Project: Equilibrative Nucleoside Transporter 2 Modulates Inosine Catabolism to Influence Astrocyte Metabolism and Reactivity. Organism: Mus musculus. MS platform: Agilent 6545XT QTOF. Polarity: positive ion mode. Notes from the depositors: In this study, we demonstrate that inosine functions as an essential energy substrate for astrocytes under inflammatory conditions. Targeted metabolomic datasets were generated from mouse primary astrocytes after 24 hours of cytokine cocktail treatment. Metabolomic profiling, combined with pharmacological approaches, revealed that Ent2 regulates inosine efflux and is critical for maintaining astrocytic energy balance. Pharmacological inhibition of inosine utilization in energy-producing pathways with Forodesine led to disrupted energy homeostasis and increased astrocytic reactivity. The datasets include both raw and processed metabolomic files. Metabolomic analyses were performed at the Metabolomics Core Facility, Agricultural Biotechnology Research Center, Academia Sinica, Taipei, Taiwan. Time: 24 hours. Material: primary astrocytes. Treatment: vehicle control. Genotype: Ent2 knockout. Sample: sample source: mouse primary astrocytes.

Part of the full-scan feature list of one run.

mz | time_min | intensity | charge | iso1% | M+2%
388.253 | 0.93 | 3.6e3 | 1 | 16 | -
432.279 | 0.93 | 3.5e3 | 1 | 16 | -
301.161 | 0.93 | 3.1e3 | - | - | -
323.206 | 0.93 | 3.1e3 | - | - | -
604.389 | 0.93 | 2.9e3 | 1 | 26 | -
476.305 | 0.93 | 2.3e3 | - | - | -
433.240 | 0.93 | 2.3e3 | - | - | -
389.214 | 0.93 | 2.1e3 | - | - | -
273.166 | 0.93 | 2.0e3 | - | - | -
520.331 | 0.93 | 1.9e3 | - | - | -
306.242 | 0.93 | 1.8e3 | - | - | -
296.206 | 0.93 | 1.7e3 | - | - | -
215.125 | 0.94 | 3.3e3 | - | - | -
124.024 | 0.95 | 2.3e3 | - | - | -
344.227 | 0.95 | 2.3e3 | 1 | 17 | -
98.975 | 0.96 | 5.9e3 | - | - | -
82.998 | 0.96 | 2.5e3 | - | - | -
305.157 | 0.96 | 2.2e3 | - | - | -
157.083 | 0.97 | 6.3e3 | 1 | 7 | -
261.130 | 0.98 | 2.6e3 | - | - | -
224.128 | 1.01 | 6.0e3 | 1 | 11 | -
118.086 | 1.05 | 2.3e3 | - | - | -
239.148 | 1.11 | 5.4e3 | 1 | 9 | -
89.059 | 1.11 | 3.7e3 | - | - | -
283.174 | 1.11 | 3.6e3 | 1 | 12 | -
217.104 | 1.11 | 3.1e3 | - | - | -
181.026 | 1.12 | 2.7e3 | - | - | -
187.053 | 1.12 | 2.0e3 | - | - | -
157.096 | 1.13 | 1.9e3 | - | - | -
314.990 | 1.14 | 7.0e3 | - | - | -
312.977 | 1.15 | 1.2e5 | 1 | 7 | 6
344.019 | 1.15 | 2.1e4 | 1 | 10 | -
298.096 | 1.15 | 7.4e3 | 1 | 11 | -
136.062 | 1.16 | 2.1e3 | - | - | -
157.083 | 1.25 | 2.4e4 | 1 | 5 | -
387.101 | 1.26 | 1.8e3 | 1 | 18 | -
231.027 | 1.26 | 1.2e6 | 1 | 9 | 6
199.984 | 1.26 | 4.6e5 | 1 | 5 | 5
122.097 | 1.26 | 2.9e5 | 1 | 5 | -
156.139 | 1.26 | 9.6e4 | 1 | 6 | -
174.004 | 1.26 | 5.9e4 | 1 | 6 | 5
253.008 | 1.26 | 3.3e4 | 1 | 7 | 5
142.962 | 1.26 | 3.2e4 | 1 | 4 | 6
116.016 | 1.26 | 2.3e4 | - | - | -
116.983 | 1.26 | 9.2e3 | - | - | -
58.065 | 1.26 | 7.4e3 | - | - | -
84.974 | 1.26 | 5.5e3 | - | - | -
121.089 | 1.26 | 3.3e3 | - | - | -
386.156 | 1.26 | 2.7e3 | 1 | 22 | -
114.967 | 1.26 | 2.5e3 | - | - | -
192.160 | 1.27 | 4.9e4 | 1 | 6 | -
136.112 | 1.27 | 3.5e4 | 1 | 7 | -
142.122 | 1.27 | 2.2e4 | 1 | 8 | -
116.107 | 1.27 | 1.7e4 | 1 | 6 | -
150.128 | 1.27 | 8.0e3 | - | - | -
164.144 | 1.27 | 3.3e3 | - | - | -
108.080 | 1.27 | 3.3e3 | - | - | -
268.981 | 1.27 | 2.5e3 | - | - | -
180.175 | 1.27 | 1.9e3 | - | - | -
70.029 | 1.28 | 2.8e3 | - | - | -
101.071 | 1.28 | 2.4e3 | - | - | -
100.075 | 1.28 | 2.1e3 | - | - | -
97.065 | 1.28 | 2.1e3 | - | - | -
124.087 | 1.28 | 2.0e3 | - | - | -
99.081 | 1.28 | 1.9e3 | - | - | -
138.091 | 1.29 | 2.7e4 | 1 | 7 | -
130.086 | 1.29 | 1.0e4 | - | - | -
96.068 | 1.29 | 2.3e3 | - | - | -
239.149 | 1.30 | 1.4e5 | 1 | 5 | -
283.175 | 1.30 | 1.0e5 | 1 | 6 | -
195.123 | 1.30 | 8.7e4 | 1 | 5 | 1
388.254 | 1.30 | 7.8e4 | 1 | 10 | -
344.228 | 1.30 | 7.5e4 | 1 | 9 | -
432.280 | 1.30 | 6.1e4 | 1 | 11 | -
476.306 | 1.30 | 3.9e4 | 1 | 14 | -
89.060 | 1.30 | 3.6e4 | 1 | 3 | 4
327.201 | 1.30 | 3.2e4 | 1 | 8 | -
123.055 | 1.30 | 2.9e4 | 1 | 5 | -
520.333 | 1.30 | 2.6e4 | 1 | 16 | -
443.232 | 1.30 | 2.5e4 | 1 | 20 | -
300.202 | 1.30 | 2.5e4 | 1 | 9 | -
227.176 | 1.30 | 2.3e4 | 1 | 9 | -
187.053 | 1.30 | 2.3e4 | 1 | 6 | -
564.358 | 1.30 | 2.0e4 | 1 | 17 | -
133.086 | 1.30 | 2.0e4 | - | - | -
217.104 | 1.30 | 1.8e4 | 1 | 5 | -
367.132 | 1.30 | 1.7e4 | 1 | 15 | -
229.010 | 1.30 | 1.6e4 | 1 | 7 | -
286.997 | 1.30 | 1.3e4 | 1 | 11 | 9
608.384 | 1.30 | 1.3e4 | 1 | 19 | -
111.091 | 1.30 | 1.2e4 | 1 | 5 | -
202.180 | 1.30 | 1.2e4 | - | - | -
261.130 | 1.30 | 1.0e4 | - | - | -
652.410 | 1.30 | 1.0e4 | 1 | 24 | -
400.342 | 1.30 | 9.6e3 | 1 | 20 | -
441.209 | 1.30 | 9.5e3 | - | - | -
371.227 | 1.30 | 9.0e3 | - | - | -
315.993 | 1.30 | 8.3e3 | - | - | -
696.436 | 1.30 | 8.0e3 | 1 | 23 | -
212.237 | 1.30 | 7.5e3 | - | - | -
312.046 | 1.30 | 6.8e3 | - | - | -
305.157 | 1.30 | 6.7e3 | - | - | -
134.082 | 1.30 | 6.6e3 | - | - | -
177.112 | 1.30 | 6.6e3 | - | - | -
110.071 | 1.30 | 6.6e3 | - | - | -
97.076 | 1.30 | 6.3e3 | - | - | -
459.118 | 1.30 | 5.7e3 | - | - | -
316.985 | 1.30 | 5.7e3 | - | - | -
740.462 | 1.30 | 5.4e3 | - | - | -
462.272 | 1.30 | 4.6e3 | - | - | -
228.116 | 1.30 | 4.6e3 | 1 | 14 | -
784.488 | 1.30 | 4.4e3 | - | - | -
213.032 | 1.30 | 4.2e3 | - | - | -
418.246 | 1.30 | 4.2e3 | - | - | -
506.298 | 1.30 | 3.8e3 | - | - | -
436.254 | 1.30 | 3.4e3 | - | - | -
244.263 | 1.30 | 2.9e3 | - | - | -
467.301 | 1.30 | 2.6e3 | 2 | 36 | -
415.253 | 1.30 | 2.6e3 | - | - | -
349.182 | 1.30 | 2.4e3 | - | - | -
526.291 | 1.30 | 2.3e3 | - | - | -
196.169 | 1.30 | 2.3e3 | - | - | -
828.514 | 1.30 | 2.2e3 | - | - | -
550.324 | 1.30 | 2.2e3 | - | - | -
511.327 | 1.30 | 2.2e3 | 2 | 43 | -
445.287 | 1.30 | 2.2e3 | 1 | 32 | -
100.112 | 1.30 | 2.1e3 | - | - | -
139.123 | 1.30 | 2.1e3 | - | - | -
115.056 | 1.30 | 2.0e3 | - | - | -
528.306 | 1.30 | 2.0e3 | - | - | -
423.275 | 1.30 | 2.0e3 | - | - | -
74.060 | 1.30 | 1.9e3 | - | - | -
383.989 | 1.30 | 1.8e3 | - | - | -
544.338 | 1.30 | 1.8e3 | - | - | -
321.172 | 1.30 | 1.8e3 | - | - | -
312.978 | 1.31 | 1.6e6 | 1 | 12 | -
344.020 | 1.31 | 6.8e5 | 1 | 12 | 14
366.002 | 1.31 | 1.5e5 | 1 | 7 | 9
125.071 | 1.31 | 1.2e5 | - | - | -
157.097 | 1.31 | 4.0e4 | 1 | 5 | -
402.072 | 1.31 | 2.6e4 | 1 | 11 | 14
83.060 | 1.31 | 1.5e4 | 1 | 5 | 5
381.974 | 1.31 | 1.4e4 | 1 | 9 | 11
315.978 | 1.31 | 1.3e4 | - | - | -
257.971 | 1.31 | 1.3e4 | 1 | 9 | 11
502.292 | 1.31 | 1.1e4 | 1 | 20 | -
151.096 | 1.31 | 7.7e3 | - | - | -
82.065 | 1.31 | 7.7e3 | - | - | -
108.044 | 1.31 | 7.1e3 | - | - | -
80.050 | 1.31 | 5.2e3 | - | - | -
343.295 | 1.31 | 5.1e3 | - | - | -
348.031 | 1.31 | 4.5e3 | - | - | -
393.151 | 1.31 | 4.3e3 | - | - | -
59.060 | 1.31 | 3.6e3 | - | - | -
99.055 | 1.31 | 3.4e3 | - | - | -
113.071 | 1.31 | 3.1e3 | - | - | -
147.988 | 1.31 | 2.8e3 | - | - | -
285.228 | 1.31 | 2.6e3 | - | - | -
143.081 | 1.31 | 2.5e3 | - | - | -
140.071 | 1.31 | 2.4e3 | - | - | -
171.149 | 1.31 | 1.8e3 | - | - | -
298.098 | 1.31 | 3.7e5 | 1 | 9 | 2
136.062 | 1.31 | 7.2e4 | 1 | 4 | -
126.069 | 1.31 | 1.1e4 | - | - | -
81.045 | 1.31 | 9.0e3 | - | - | -
173.078 | 1.31 | 4.9e3 | - | - | -
119.037 | 1.31 | 4.2e3 | - | - | -
453.343 | 1.31 | 3.3e3 | 1 | 28 | -
117.023 | 1.32 | 2.2e4 | - | - | -
82.053 | 1.32 | 1.7e4 | - | - | -
614.384 | 1.32 | 7.8e3 | 2 | 54 | -
636.397 | 1.32 | 7.6e3 | 2 | 56 | -
592.371 | 1.32 | 7.3e3 | 2 | 56 | -
658.410 | 1.32 | 6.4e3 | 2 | 63 | -
680.423 | 1.32 | 6.0e3 | 2 | 69 | -
570.358 | 1.32 | 5.8e3 | 2 | 55 | -
130.159 | 1.32 | 5.6e3 | 1 | 8 | -
548.345 | 1.32 | 5.4e3 | 2 | 40 | -
702.436 | 1.32 | 4.6e3 | 2 | 69 | -
724.449 | 1.32 | 3.5e3 | 2 | 70 | -
526.332 | 1.32 | 3.3e3 | 2 | 46 | -
504.319 | 1.32 | 2.7e3 | 2 | 38 | -
768.474 | 1.32 | 1.7e3 | 2 | 71 | -
111.055 | 1.33 | 8.8e4 | - | - | -
746.462 | 1.33 | 2.5e3 | 2 | 65 | -
132.065 | 1.36 | 2.2e3 | - | - | -
175.053 | 1.37 | 5.1e3 | - | - | -
226.180 | 1.38 | 1.7e4 | 1 | 13 | -
244.190 | 1.38 | 1.9e3 | - | - | -
266.172 | 1.39 | 5.7e3 | 1 | 13 | -
174.075 | 1.39 | 3.2e3 | 1 | 11 | -
84.045 | 1.39 | 1.9e3 | - | - | -
255.181 | 1.44 | 6.9e4 | 1 | 7 | -
386.084 | 1.44 | 5.2e4 | 1 | 9 | 5
181.109 | 1.44 | 5.7e3 | 1 | 11 | -
105.070 | 1.45 | 2.3e3 | - | - | -
118.086 | 1.45 | 2.2e3 | - | - | -
155.117 | 1.45 | 1.8e3 | - | - | -
346.034 | 1.46 | 5.9e3 | 1 | 12 | 11
139.097 | 1.46 | 3.7e3 | 1 | 9 | -
257.971 | 1.46 | 1.8e3 | - | - | -
100.075 | 1.46 | 1.7e3 | - | - | -
167.093 | 1.47 | 9.4e4 | 1 | 5 | -
314.992 | 1.47 | 7.8e3 | 1 | 12 | 11
224.128 | 1.47 | 3.2e3 | - | - | -
368.016 | 1.47 | 2.1e3 | - | - | -
235.118 | 1.48 | 6.9e3 | 1 | 12 | -
134.081 | 1.49 | 2.5e3 | - | - | -
284.994 | 1.51 | 2.6e3 | - | - | -
132.012 | 1.52 | 3.8e4 | 1 | 3 | 3
150.112 | 1.53 | 9.4e3 | - | - | -
300.968 | 1.53 | 1.8e3 | - | - | -
112.112 | 1.59 | 3.7e3 | - | - | -
126.055 | 1.63 | 2.6e3 | - | - | -
125.071 | 1.65 | 1.7e4 | 1 | 6 | -
108.044 | 1.65 | 2.9e3 | - | - | -
150.055 | 1.65 | 2.4e3 | - | - | -
143.081 | 1.66 | 2.4e4 | - | - | -
82.065 | 1.67 | 2.1e3 | - | - | -
119.035 | 1.68 | 4.2e4 | 1 | 5 | -
109.051 | 1.68 | 6.1e3 | - | - | -
136.063 | 1.69 | 1.4e6 | 1 | 5 | -
92.024 | 1.71 | 3.7e3 | - | - | -
260.185 | 1.72 | 2.8e3 | 1 | 17 | -
178.134 | 1.73 | 5.9e3 | 1 | 11 | -
144.927 | 1.75 | 1.8e3 | - | - | -
99.081 | 1.76 | 2.5e3 | - | - | -
128.953 | 1.76 | 2.2e3 | - | - | -
138.067 | 1.78 | 2.0e3 | - | - | -
116.107 | 1.79 | 4.9e3 | - | - | -
58.065 | 1.80 | 2.4e3 | - | - | -
268.104 | 1.81 | 2.6e4 | 1 | 8 | 1
158.165 | 1.82 | 1.8e4 | 1 | 8 | -
72.081 | 1.82 | 5.1e3 | 1 | 10 | -
127.123 | 1.82 | 3.1e3 | - | - | -
115.123 | 1.82 | 2.0e3 | - | - | -
215.223 | 1.83 | 2.2e4 | 1 | 8 | -
84.081 | 1.83 | 1.8e4 | 1 | 5 | -
146.165 | 1.83 | 1.7e4 | - | - | -
227.223 | 1.83 | 1.1e4 | 1 | 12 | -
129.139 | 1.83 | 1.1e4 | 1 | 8 | -
203.223 | 1.83 | 9.2e3 | 1 | 10 | -
89.108 | 1.83 | 6.8e3 | - | - | -
98.096 | 1.84 | 3.3e3 | - | - | -
141.138 | 1.84 | 2.7e3 | - | - | -
114.067 | 1.85 | 5.8e5 | 1 | 3 | -
121.041 | 1.86 | 9.8e5 | 1 | 5 | -
93.045 | 1.86 | 1.1e5 | 1 | 4 | -
139.051 | 1.86 | 8.1e4 | 1 | 4 | -
159.028 | 1.86 | 8.3e3 | 1 | 5 | -
226.082 | 1.86 | 3.7e3 | 1 | 10 | -
137.046 | 1.88 | 5.6e5 | 1 | 3 | -
127.073 | 1.88 | 2.5e4 | - | - | -
112.051 | 1.88 | 5.8e3 | - | - | -
110.035 | 1.88 | 5.7e3 | - | - | -
246.170 | 1.88 | 3.4e3 | 1 | 14 | -
115.086 | 1.89 | 3.7e3 | - | - | -
159.059 | 1.89 | 1.7e3 | - | - | -
154.042 | 1.90 | 1.1e4 | 1 | 5 | 24
200.047 | 1.91 | 1.8e4 | 1 | 6 | 24
105.090 | 2.06 | 2.4e3 | - | - | -
88.064 | 2.07 | 2.9e3 | - | - | -
179.040 | 2.08 | 5.8e3 | - | - | -
177.043 | 2.08 | 5.6e3 | - | - | -
338.049 | 2.08 | 2.6e3 | - | - | -
285.046 | 2.09 | 2.9e3 | - | - | -
287.044 | 2.09 | 2.0e3 | - | - | -
340.047 | 2.09 | 1.9e3 | - | - | -
232.043 | 2.10 | 1.9e3 | - | - | -
121.040 | 2.12 | 2.9e3 | - | - | -
137.045 | 2.13 | 3.9e4 | 1 | 4 | -
112.051 | 2.13 | 5.2e3 | - | - | -
136.062 | 2.13 | 4.0e3 | - | - | -
58.995 | 2.19 | 2.5e3 | - | - | -
105.000 | 2.19 | 2.0e3 | - | - | -
97.065 | 2.19 | 1.8e3 | - | - | -
217.064 | 2.20 | 1.5e5 | 1 | 5 | 2
186.022 | 2.20 | 2.3e4 | 1 | 6 | 3
114.037 | 2.20 | 1.5e4 | 1 | 5 | 4
172.006 | 2.20 | 8.9e3 | 1 | 7 | 5
99.055 | 2.20 | 8.3e3 | 1 | 8 | -
185.038 | 2.20 | 4.8e3 | - | - | -
160.042 | 2.20 | 3.3e3 | 1 | 8 | -
199.053 | 2.20 | 3.1e3 | - | - | -
315.111 | 2.20 | 2.0e3 | - | - | -
144.065 | 2.20 | 1.9e3 | - | - | -
56.049 | 2.20 | 1.7e3 | - | - | -
203.049 | 2.20 | 8.0e4 | 1 | 5 | 3
100.021 | 2.20 | 2.5e4 | 1 | 5 | 4
201.087 | 2.20 | 1.7e4 | 1 | 7 | -
146.027 | 2.20 | 1.3e4 | 1 | 6 | 4
126.001 | 2.20 | 1.8e3 | - | - | -
225.030 | 2.21 | 6.0e3 | - | - | -
185.074 | 2.21 | 5.4e3 | 1 | 11 | 103
79.054 | 2.21 | 2.0e3 | - | - | -
120.081 | 2.22 | 1.0e5 | 1 | 5 | -
230.131 | 2.22 | 8.6e3 | 1 | 10 | 4
77.038 | 2.22 | 3.3e3 | - | - | -
273.175 | 2.23 | 6.5e4 | 1 | 9 | 2
166.086 | 2.23 | 9.0e3 | 1 | 11 | -
103.054 | 2.23 | 8.2e3 | 1 | 7 | -
232.154 | 2.23 | 7.8e3 | 1 | 11 | -
107.049 | 2.23 | 2.9e3 | - | - | -
131.049 | 2.23 | 2.1e3 | - | - | -
147.988 | 2.24 | 1.8e3 | - | - | -
135.030 | 2.25 | 6.9e3 | - | - | -
110.035 | 2.25 | 3.1e3 | - | - | -
334.052 | 2.25 | 4.0e4 | 1 | 7 | 6
356.034 | 2.25 | 3.2e3 | 1 | 16 | 10
114.066 | 2.25 | 2.3e3 | - | - | -
138.091 | 2.26 | 2.7e3 | - | - | -
152.057 | 2.27 | 8.5e4 | 1 | 4 | -
188.070 | 2.27 | 1.9e4 | 1 | 9 | -
271.086 | 2.27 | 1.0e4 | 1 | 9 | 4
132.080 | 2.27 | 2.7e3 | 1 | 15 | -
146.060 | 2.27 | 2.4e3 | 1 | 15 | -
110.071 | 2.28 | 3.2e3 | - | - | -
200.095 | 2.28 | 2.4e3 | - | - | -
159.091 | 2.29 | 7.1e3 | - | - | -
174.038 | 2.29 | 4.9e3 | - | - | -
182.055 | 2.29 | 4.7e3 | 1 | 10 | -
291.070 | 2.29 | 2.3e3 | - | - | -
97.076 | 2.32 | 1.8e3 | - | - | -
357.133 | 2.33 | 3.6e3 | - | - | -
87.100 | 2.35 | 2.2e3 | - | - | -
260.070 | 2.35 | 2.0e4 | 1 | 7 | -
282.052 | 2.35 | 3.6e3 | 1 | 9 | -
379.115 | 2.35 | 2.6e3 | 1 | 14 | -
103.086 | 2.35 | 2.0e3 | - | - | -
262.086 | 2.36 | 7.2e4 | 1 | 6 | 2
244.075 | 2.36 | 5.0e4 | - | - | -
284.067 | 2.36 | 4.9e4 | 1 | 6 | 2
214.017 | 2.36 | 3.8e4 | 1 | 6 | 2
130.050 | 2.36 | 2.4e4 | - | - | -
231.043 | 2.36 | 2.2e4 | 1 | 6 | 3
245.060 | 2.36 | 2.0e4 | - | - | -
227.048 | 2.36 | 1.4e4 | 1 | 9 | 4
84.045 | 2.36 | 1.4e4 | 1 | 4 | -
116.016 | 2.36 | 1.1e4 | 1 | 4 | 4
147.077 | 2.36 | 5.4e3 | 1 | 7 | -
133.043 | 2.36 | 4.9e3 | - | - | -
300.041 | 2.36 | 4.4e3 | 1 | 11 | 11
185.038 | 2.36 | 2.8e3 | - | - | -
196.006 | 2.36 | 2.1e3 | - | - | -
170.026 | 2.36 | 2.1e3 | - | - | -
84.974 | 2.36 | 2.1e3 | - | - | -
117.065 | 2.37 | 4.5e3 | - | - | -
246.066 | 2.37 | 1.9e3 | - | - | -
132.102 | 2.39 | 7.7e3 | 1 | 9 | -
128.016 | 2.39 | 1.8e3 | - | - | -
242.099 | 2.40 | 2.7e3 | - | - | -
223.021 | 2.40 | 1.9e3 | - | - | -
220.118 | 2.40 | 7.2e3 | - | - | -
112.051 | 2.41 | 1.5e4 | - | - | -
129.139 | 2.41 | 1.3e4 | - | - | -
500.137 | 2.42 | 5.3e3 | 1 | 19 | -
139.097 | 2.42 | 4.0e3 | - | - | -
139.123 | 2.42 | 2.7e3 | - | - | -
81.045 | 2.42 | 2.7e3 | - | - | -
146.165 | 2.43 | 1.0e4 | - | - | -
112.112 | 2.43 | 5.3e3 | - | - | -
99.081 | 2.43 | 1.7e3 | - | - | -
189.033 | 2.45 | 5.5e3 | - | - | -
122.081 | 2.45 | 4.5e3 | - | - | -
335.106 | 2.45 | 3.0e3 | 1 | 21 | -
150.077 | 2.45 | 2.7e3 | - | - | -
282.119 | 2.45 | 3.7e3 | 1 | 12 | -
193.119 | 2.45 | 1.9e3 | - | - | -
187.071 | 2.46 | 3.3e3 | - | - | -
215.223 | 2.50 | 2.7e4 | 1 | 8 | -
98.096 | 2.50 | 7.7e3 | - | - | -
86.096 | 2.50 | 4.7e4 | - | - | -
84.081 | 2.50 | 3.9e4 | 1 | 4 | -
76.009 | 2.50 | 6.2e3 | - | - | -
203.223 | 2.50 | 6.2e3 | 1 | 10 | -
141.138 | 2.50 | 5.2e3 | 1 | 10 | -
203.049 | 2.50 | 3.6e3 | - | - | -
135.068 | 2.50 | 2.9e3 | 1 | 14 | -
260.006 | 2.50 | 2.7e3 | - | - | -
369.151 | 2.50 | 2.7e3 | - | - | -
216.042 | 2.51 | 3.8e4 | 1 | 6 | 22
170.037 | 2.51 | 3.5e4 | 1 | 6 | 26
199.016 | 2.51 | 1.1e4 | 1 | 7 | 24
89.108 | 2.51 | 1.0e4 | - | - | -
157.004 | 2.51 | 5.6e3 | - | - | -
127.123 | 2.51 | 4.8e3 | - | - | -
342.123 | 2.51 | 4.3e3 | 1 | 14 | -
77.981 | 2.51 | 2.1e3 | - | - | -
227.223 | 2.52 | 2.5e4 | 1 | 10 | -
158.165 | 2.52 | 2.3e4 | 1 | 8 | -
115.123 | 2.52 | 3.1e3 | 1 | 7 | -
204.044 | 2.52 | 2.2e3 | 1 | 13 | -
76.997 | 2.52 | 2.1e3 | - | - | -
93.012 | 2.54 | 7.4e5 | 1 | 1 | 3
75.001 | 2.54 | 5.8e4 | - | - | -
75.986 | 2.54 | 5.5e4 | - | - | -
86.060 | 2.54 | 3.3e3 | - | - | -
198.087 | 2.54 | 2.5e3 | - | - | -
171.076 | 2.55 | 4.2e3 | - | - | -
330.060 | 2.55 | 6.4e4 | 1 | 7 | 1
